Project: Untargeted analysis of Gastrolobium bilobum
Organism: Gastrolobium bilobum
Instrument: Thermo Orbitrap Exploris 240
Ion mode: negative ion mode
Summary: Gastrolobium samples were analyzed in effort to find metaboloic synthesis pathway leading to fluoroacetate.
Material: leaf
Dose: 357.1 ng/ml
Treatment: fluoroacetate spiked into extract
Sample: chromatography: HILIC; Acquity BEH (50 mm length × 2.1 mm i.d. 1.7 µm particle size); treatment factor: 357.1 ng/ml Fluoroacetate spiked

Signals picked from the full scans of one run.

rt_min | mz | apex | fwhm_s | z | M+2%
3.64 | 134.895 | 9.7e5 | 3 | - | -
3.64 | 101.934 | 9.5e5 | 3 | - | -
3.65 | 92.007 | 8.1e5 | 1 | - | -
3.65 | 100.934 | 7.9e6 | 7 | - | -
3.66 | 134.895 | 9.9e5 | 2 | - | -
3.66 | 92.007 | 8.6e5 | 1 | - | -
3.67 | 61.988 | 7.6e5 | 1 | - | -
3.68 | 112.986 | 1.6e6 | 1 | - | -
3.68 | 92.007 | 8.1e5 | 1 | - | -
3.68 | 101.934 | 1.0e6 | 1 | - | -
3.69 | 91.004 | 3.6e7 | 3 | 1 | -
3.69 | 144.923 | 8.5e6 | 11 | - | -
3.69 | 100.934 | 8.3e6 | 1 | - | -
3.70 | 134.895 | 1.0e6 | 1 | - | -
3.71 | 116.929 | 1.2e6 | 6 | - | -
3.72 | 91.006 | 6.8e5 | 1 | - | -
3.72 | 134.895 | 1.1e6 | 2 | - | -
3.72 | 92.007 | 8.6e5 | 2 | - | -
3.73 | 101.934 | 1.0e6 | 1 | - | -
3.74 | 101.934 | 1.0e6 | 2 | - | -
3.77 | 134.895 | 1.1e6 | 1 | - | -
3.77 | 92.007 | 8.2e5 | 2 | - | -
3.77 | 101.934 | 1.1e6 | 1 | - | -
3.78 | 61.989 | 5.8e5 | 1 | - | -
